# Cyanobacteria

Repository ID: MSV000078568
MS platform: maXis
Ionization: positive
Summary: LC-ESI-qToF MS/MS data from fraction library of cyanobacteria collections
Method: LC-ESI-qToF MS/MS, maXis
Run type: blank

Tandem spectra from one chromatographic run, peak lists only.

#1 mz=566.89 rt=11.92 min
m/z:90.97; relInt:11 | m/z:144.07; relInt:11 | m/z:158.96; relInt:41 | m/z:226.95; relInt:100 | m/z:294.94; relInt:20 | m/z:362.92; relInt:59 | m/z:430.91; relInt:23 | m/z:522.55; relInt:15 | m/z:523.57; relInt:12 | m/z:566.62; relInt:26

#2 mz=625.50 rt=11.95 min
m/z:158.96; relInt:19 | m/z:216.92; relInt:15 | m/z:226.95; relInt:17 | m/z:341.37; relInt:13 | m/z:420.88; relInt:14 | m/z:521.57; relInt:14 | m/z:623.37; relInt:20 | m/z:625.39; relInt:11 | m/z:625.49; relInt:100 | m/z:625.62; relInt:12

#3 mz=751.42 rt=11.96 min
m/z:158.96; relInt:14 | m/z:226.95; relInt:19 | m/z:693.35; relInt:14 | m/z:709.38; relInt:100 | m/z:710.38; relInt:39 | m/z:711.37; relInt:35 | m/z:712.39; relInt:21 | m/z:713.38; relInt:14 | m/z:747.85; relInt:17 | m/z:749.52; relInt:13

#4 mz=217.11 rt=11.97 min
m/z:105.02; relInt:4 | m/z:215.09; relInt:4 | m/z:215.13; relInt:10 | m/z:217.11; relInt:100 | m/z:217.16; relInt:5

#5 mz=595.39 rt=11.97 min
m/z:158.96; relInt:13 | m/z:184.89; relInt:11 | m/z:203.14; relInt:11 | m/z:226.95; relInt:22 | m/z:306.21; relInt:11 | m/z:362.92; relInt:11 | m/z:525.29; relInt:18 | m/z:526.30; relInt:17 | m/z:595.38; relInt:100 | m/z:595.64; relInt:25

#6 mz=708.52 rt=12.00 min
m/z:430.91; relInt:19 | m/z:439.21; relInt:21 | m/z:495.27; relInt:98 | m/z:496.27; relInt:22 | m/z:551.33; relInt:46 | m/z:552.32; relInt:26 | m/z:607.39; relInt:20 | m/z:663.45; relInt:91 | m/z:664.46; relInt:34 | m/z:708.51; relInt:100

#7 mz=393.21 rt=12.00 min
m/z:50.75; relInt:5 | m/z:149.02; relInt:7 | m/z:158.97; relInt:19 | m/z:188.98; relInt:6 | m/z:197.97; relInt:6 | m/z:226.95; relInt:8 | m/z:248.67; relInt:7 | m/z:352.81; relInt:7 | m/z:369.12; relInt:6 | m/z:393.21; relInt:100

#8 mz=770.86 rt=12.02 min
m/z:108.08; relInt:34 | m/z:158.96; relInt:16 | m/z:226.95; relInt:100 | m/z:362.92; relInt:38 | m/z:430.91; relInt:24 | m/z:431.92; relInt:13 | m/z:498.90; relInt:25 | m/z:566.89; relInt:30 | m/z:634.88; relInt:17 | m/z:702.87; relInt:14

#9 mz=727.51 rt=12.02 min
m/z:685.44; relInt:100 | m/z:686.44; relInt:47 | m/z:687.44; relInt:12 | m/z:727.48; relInt:4 | m/z:727.51; relInt:6

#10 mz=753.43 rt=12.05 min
m/z:94.06; relInt:12 | m/z:226.95; relInt:25 | m/z:430.91; relInt:11 | m/z:685.44; relInt:100 | m/z:686.43; relInt:32 | m/z:687.44; relInt:13 | m/z:709.38; relInt:10 | m/z:710.38; relInt:10 | m/z:711.37; relInt:14 | m/z:753.43; relInt:19

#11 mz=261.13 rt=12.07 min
m/z:122.80; relInt:4 | m/z:187.06; relInt:4 | m/z:201.13; relInt:5 | m/z:219.86; relInt:5 | m/z:246.15; relInt:5 | m/z:258.28; relInt:5 | m/z:259.03; relInt:5 | m/z:259.11; relInt:5 | m/z:259.29; relInt:4 | m/z:261.13; relInt:100

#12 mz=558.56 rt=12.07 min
m/z:142.94; relInt:9 | m/z:158.96; relInt:15 | m/z:220.96; relInt:10 | m/z:226.95; relInt:11 | m/z:265.97; relInt:8 | m/z:371.62; relInt:9 | m/z:374.96; relInt:8 | m/z:469.30; relInt:12 | m/z:515.33; relInt:11 | m/z:558.56; relInt:100

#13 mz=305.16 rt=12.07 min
m/z:60.98; relInt:9 | m/z:135.05; relInt:9 | m/z:172.05; relInt:9 | m/z:235.10; relInt:8 | m/z:256.01; relInt:7 | m/z:259.21; relInt:7 | m/z:303.14; relInt:5 | m/z:305.16; relInt:100

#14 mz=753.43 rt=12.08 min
m/z:94.07; relInt:9 | m/z:226.95; relInt:9 | m/z:362.92; relInt:8 | m/z:685.43; relInt:100 | m/z:686.43; relInt:45 | m/z:687.44; relInt:13 | m/z:688.44; relInt:7 | m/z:709.38; relInt:12 | m/z:710.39; relInt:6 | m/z:711.37; relInt:10

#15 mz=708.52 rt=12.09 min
m/z:439.20; relInt:20 | m/z:495.26; relInt:100 | m/z:496.27; relInt:25 | m/z:497.27; relInt:7 | m/z:551.33; relInt:36 | m/z:552.33; relInt:15 | m/z:607.39; relInt:14 | m/z:663.45; relInt:52 | m/z:664.45; relInt:22 | m/z:708.51; relInt:55

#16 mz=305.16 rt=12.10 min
m/z:207.12; relInt:6 | m/z:219.86; relInt:6 | m/z:220.17; relInt:6 | m/z:244.13; relInt:6 | m/z:249.14; relInt:8 | m/z:303.10; relInt:12 | m/z:303.14; relInt:14 | m/z:303.17; relInt:16 | m/z:305.16; relInt:100 | m/z:305.21; relInt:9

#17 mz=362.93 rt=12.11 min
m/z:66.38; relInt:7 | m/z:69.35; relInt:7 | m/z:90.98; relInt:7 | m/z:114.85; relInt:7 | m/z:158.96; relInt:92 | m/z:182.90; relInt:8 | m/z:226.95; relInt:100 | m/z:361.15; relInt:12 | m/z:361.24; relInt:8 | m/z:363.17; relInt:18

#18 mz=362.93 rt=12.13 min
m/z:112.96; relInt:7 | m/z:158.96; relInt:64 | m/z:176.97; relInt:8 | m/z:205.12; relInt:8 | m/z:226.95; relInt:100 | m/z:250.00; relInt:9 | m/z:294.94; relInt:7 | m/z:342.97; relInt:8 | m/z:363.17; relInt:17 | m/z:363.24; relInt:10

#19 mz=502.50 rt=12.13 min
m/z:132.99; relInt:7 | m/z:148.84; relInt:9 | m/z:226.95; relInt:20 | m/z:228.96; relInt:10 | m/z:363.92; relInt:10 | m/z:388.85; relInt:8 | m/z:500.29; relInt:7 | m/z:500.51; relInt:17 | m/z:502.42; relInt:12 | m/z:502.50; relInt:100

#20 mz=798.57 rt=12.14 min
m/z:136.11; relInt:100 | m/z:137.11; relInt:16 | m/z:197.98; relInt:11 | m/z:226.95; relInt:34 | m/z:292.97; relInt:10 | m/z:362.92; relInt:14 | m/z:430.92; relInt:26 | m/z:463.28; relInt:20 | m/z:498.90; relInt:17 | m/z:685.43; relInt:16

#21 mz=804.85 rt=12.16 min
m/z:47.28; relInt:6 | m/z:146.12; relInt:100 | m/z:226.95; relInt:44 | m/z:227.96; relInt:7 | m/z:265.96; relInt:10 | m/z:362.93; relInt:16 | m/z:430.91; relInt:18 | m/z:498.91; relInt:11 | m/z:566.89; relInt:7 | m/z:567.90; relInt:6

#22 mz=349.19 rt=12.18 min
m/z:144.10; relInt:7 | m/z:145.96; relInt:7 | m/z:179.78; relInt:6 | m/z:190.98; relInt:5 | m/z:192.11; relInt:5 | m/z:325.93; relInt:6 | m/z:331.25; relInt:5 | m/z:347.16; relInt:8 | m/z:347.26; relInt:10 | m/z:349.18; relInt:100

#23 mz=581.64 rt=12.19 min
m/z:158.96; relInt:20 | m/z:226.95; relInt:14 | m/z:252.87; relInt:11 | m/z:260.85; relInt:9 | m/z:265.97; relInt:9 | m/z:447.90; relInt:9 | m/z:536.58; relInt:100 | m/z:537.58; relInt:39 | m/z:538.58; relInt:16 | m/z:579.35; relInt:9

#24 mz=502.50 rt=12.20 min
m/z:113.10; relInt:8 | m/z:158.97; relInt:12 | m/z:226.95; relInt:24 | m/z:227.96; relInt:17 | m/z:320.86; relInt:11 | m/z:345.17; relInt:9 | m/z:437.24; relInt:8 | m/z:499.36; relInt:13 | m/z:500.52; relInt:17 | m/z:502.49; relInt:100

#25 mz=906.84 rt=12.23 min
m/z:158.97; relInt:25 | m/z:226.95; relInt:100 | m/z:265.96; relInt:14 | m/z:362.93; relInt:40 | m/z:498.89; relInt:24 | m/z:566.90; relInt:12 | m/z:631.25; relInt:20 | m/z:634.88; relInt:35 | m/z:702.87; relInt:27 | m/z:903.57; relInt:14

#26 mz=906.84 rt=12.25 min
m/z:226.95; relInt:100 | m/z:362.93; relInt:53 | m/z:430.91; relInt:50 | m/z:498.91; relInt:19 | m/z:566.90; relInt:20 | m/z:631.25; relInt:41 | m/z:702.86; relInt:23 | m/z:770.85; relInt:30 | m/z:903.57; relInt:28 | m/z:906.74; relInt:17

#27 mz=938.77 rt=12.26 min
m/z:159.01; relInt:9 | m/z:226.95; relInt:100 | m/z:227.95; relInt:11 | m/z:329.26; relInt:10 | m/z:343.19; relInt:9 | m/z:362.93; relInt:15 | m/z:383.60; relInt:10 | m/z:430.91; relInt:29 | m/z:634.87; relInt:18 | m/z:703.86; relInt:11

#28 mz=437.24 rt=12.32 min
m/z:125.10; relInt:5 | m/z:128.24; relInt:7 | m/z:193.76; relInt:8 | m/z:229.05; relInt:6 | m/z:303.14; relInt:7 | m/z:371.16; relInt:23 | m/z:434.23; relInt:6 | m/z:434.28; relInt:13 | m/z:435.21; relInt:7 | m/z:437.24; relInt:100

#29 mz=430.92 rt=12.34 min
m/z:158.96; relInt:21 | m/z:226.90; relInt:4 | m/z:226.95; relInt:100 | m/z:227.95; relInt:9 | m/z:292.95; relInt:4 | m/z:294.94; relInt:6 | m/z:362.69; relInt:5 | m/z:429.18; relInt:5 | m/z:429.32; relInt:20 | m/z:429.37; relInt:5

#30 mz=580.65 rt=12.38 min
m/z:226.95; relInt:9 | m/z:281.29; relInt:11 | m/z:294.94; relInt:7 | m/z:362.92; relInt:10 | m/z:536.58; relInt:100 | m/z:537.53; relInt:13 | m/z:537.58; relInt:29 | m/z:538.58; relInt:10 | m/z:580.36; relInt:9 | m/z:580.64; relInt:20
